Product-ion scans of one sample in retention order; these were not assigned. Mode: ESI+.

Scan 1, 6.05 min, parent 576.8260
strong (>30%): 102.067 124.080 133.084 144.078 146.093 177.109 188.104 422.235
medium (5-30%): 131.063 152.058 155.099 166.088 210.114 222.143 265.164 349.179 419.206 525.285

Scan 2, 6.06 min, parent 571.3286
strong (>30%): 102.068 124.079 133.085 144.073 146.091 177.109
medium (5-30%): 134.090 137.062 152.053 155.068 155.098 166.086 199.094 210.112 221.134 322.157 446.232 481.255

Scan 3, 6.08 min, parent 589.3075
strong (>30%): 299.140 464.218 465.223 466.234
medium (5-30%): 102.068 124.082 133.087 144.078 166.091 177.112 297.124 346.193 348.209 406.211 467.239 589.304
weak (<5%): 298.128 300.140

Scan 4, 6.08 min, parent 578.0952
strong (>30%): 102.069 124.081 133.086 144.077 146.096 177.113 422.247
medium (5-30%): 155.101 166.092 168.106 178.112 221.138 232.125 255.149 300.190 329.186 424.264 547.337

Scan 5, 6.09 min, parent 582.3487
strong (>30%): 102.068 133.087 144.079 177.113 221.138
medium (5-30%): 124.083 131.058 146.094 155.099 166.088 168.103 174.077 175.091 188.102 422.241 425.270 437.230 569.317

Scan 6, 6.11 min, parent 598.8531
strong (>30%): 102.069 124.083 133.087 144.076 177.112
medium (5-30%): 115.078 146.096 152.066 155.101 166.089 168.109 175.099 221.139 233.070 299.140 309.195 481.263 525.301

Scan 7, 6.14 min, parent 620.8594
strong (>30%): 102.067 124.080 133.086 144.076 177.114 540.008
medium (5-30%): 146.096 166.090 188.104 190.119 221.137 375.198 393.967 415.969 455.987 475.997 477.990 558.017

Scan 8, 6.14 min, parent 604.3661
strong (>30%): 133.086 144.078 166.090 177.115 464.218
medium (5-30%): 102.068 124.082 146.095 168.103 180.101 247.098 287.135 303.172 393.213 465.228 481.267 587.287 589.296

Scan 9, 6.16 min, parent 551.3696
strong (>30%): 300.189 301.196 426.283 427.285 551.370
medium (5-30%): 299.183 302.200 424.265 425.274 549.355
weak (<5%): 122.100 126.095 144.076 166.089 177.112 180.105 303.177 428.288

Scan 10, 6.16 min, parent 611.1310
strong (>30%): 102.070 133.088 177.117 180.105
medium (5-30%): 115.078 124.084 131.075 134.092 144.080 146.098 155.102 166.093 168.108 181.110 196.084 221.141 287.148 303.173

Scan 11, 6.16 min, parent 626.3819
strong (>30%): 102.071 124.084 133.089 144.080 177.115 623.042
medium (5-30%): 137.064 146.095 155.102 166.092 168.112 188.104 221.145 291.174 349.187 375.205 481.273 624.048

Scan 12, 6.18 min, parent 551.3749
strong (>30%): 300.192 301.199 426.287 551.376
medium (5-30%): 126.095 133.089 166.092 177.118 180.111 189.050 299.182 302.203 424.272 425.276 427.290 428.291 549.362
weak (<5%): 122.101

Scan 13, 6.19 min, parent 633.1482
strong (>30%): 102.072 124.085 133.090 177.118
medium (5-30%): 131.072 131.077 137.068 144.081 146.098 155.103 159.103 166.096 168.110 175.099 178.122 188.106 210.119 221.145

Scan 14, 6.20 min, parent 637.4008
strong (>30%): 102.071 124.085 133.090 144.082 146.097 166.093 177.117
medium (5-30%): 111.076 131.076 134.095 155.102 159.105 168.114 188.108 210.125 212.139 221.141 291.184

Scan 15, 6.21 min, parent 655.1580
strong (>30%): 102.072 124.086 133.091 144.082 146.098 177.118
medium (5-30%): 155.107 166.094 168.111 175.106 177.058 178.121 188.109 199.130 210.128 221.145 331.185 569.336

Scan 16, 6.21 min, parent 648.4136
strong (>30%): 124.087 133.092 144.083 166.094 177.121
medium (5-30%): 102.072 115.090 131.066 138.038 146.100 155.105 168.114 175.098 177.063 178.122 221.148 265.175 525.319

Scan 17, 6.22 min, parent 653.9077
strong (>30%): 102.072 124.085 133.092 177.119
medium (5-30%): 113.064 134.094 144.083 145.033 146.099 155.104 166.095 168.112 177.062 191.777 199.133 219.133 221.145 437.252

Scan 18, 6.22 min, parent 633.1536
strong (>30%): 124.086 133.091 146.100 177.118 188.110
medium (5-30%): 111.075 131.072 155.106 175.103 180.109 199.137 210.133 221.152 266.188 309.191 391.139 419.248 437.253

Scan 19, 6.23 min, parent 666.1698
strong (>30%): 102.072 124.085 133.091 144.082 177.119
medium (5-30%): 117.097 131.076 134.093 146.097 155.105 166.096 168.114 175.102 178.122 188.109 210.125 221.144 331.180

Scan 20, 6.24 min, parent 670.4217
strong (>30%): 124.085 133.091 144.081 177.119
medium (5-30%): 102.072 134.095 146.098 147.046 155.103 166.095 168.112 175.103 177.060 188.109 196.095 210.122 221.147 265.173

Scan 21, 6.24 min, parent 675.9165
strong (>30%): 102.071 124.085 133.091 144.083 146.099 177.118
medium (5-30%): 111.078 113.065 115.081 134.095 155.105 166.096 168.113 175.096 188.109 210.122 221.146 232.140

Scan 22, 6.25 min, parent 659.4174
strong (>30%): 102.072 133.091 144.081 177.117
medium (5-30%): 124.085 137.067 146.100 155.106 166.095 180.110 188.111 196.091 221.144 254.156 273.168 331.183 437.241 484.245

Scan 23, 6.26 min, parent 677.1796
strong (>30%): 102.073 124.086 133.091 177.119
medium (5-30%): 115.080 117.095 131.076 134.094 144.082 146.098 155.104 166.096 168.113 175.101 178.121 188.108 199.133 221.146

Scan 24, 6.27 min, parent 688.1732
strong (>30%): 102.072 124.086 133.091 146.099 177.118
medium (5-30%): 131.073 144.082 155.104 159.108 166.095 168.114 175.101 188.111 199.103 199.131 210.123 221.146 688.164

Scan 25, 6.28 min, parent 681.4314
strong (>30%): 102.072 124.085 133.091 144.082 146.098 166.097 177.118
medium (5-30%): 131.076 134.092 155.105 168.116 175.103 210.122 221.146 232.140 254.155 309.199 393.218

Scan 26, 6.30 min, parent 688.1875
strong (>30%): 102.073 124.085 133.090 144.083 177.119
medium (5-30%): 111.077 117.095 146.099 155.104 161.066 166.096 168.115 175.101 180.109 199.134 221.147 265.171 331.179

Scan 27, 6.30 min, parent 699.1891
strong (>30%): 102.072 124.085 133.091 177.118
medium (5-30%): 113.064 115.080 131.076 144.081 146.099 155.104 166.095 168.112 175.102 178.123 188.108 199.136 221.145 375.209

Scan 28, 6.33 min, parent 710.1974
strong (>30%): 102.072 124.085 133.091 146.099 177.117
medium (5-30%): 111.079 117.095 131.076 134.094 144.082 155.102 166.095 168.110 175.100 188.105 221.147 232.134 235.803

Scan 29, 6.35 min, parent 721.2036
strong (>30%): 102.071 124.085 133.090 146.098 177.117
medium (5-30%): 113.062 117.094 134.094 144.082 155.103 166.095 168.110 188.107 190.122 199.130 221.143 254.152 265.169

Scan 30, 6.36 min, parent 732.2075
strong (>30%): 102.071 124.084 133.090 146.097 177.118
medium (5-30%): 117.094 131.072 134.093 144.080 155.103 166.095 168.111 175.102 188.109 199.131 221.144 232.133 265.173

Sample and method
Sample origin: Homo sapiens
Acquired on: maXis
Study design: MS/MS data were collected from human stool samples in a time course study.
Material: stool
Method: maXis instrument, MS/MS
Study: Human Stool Study from Human Stool
Tags: Human, Time Course, Stool
Accession: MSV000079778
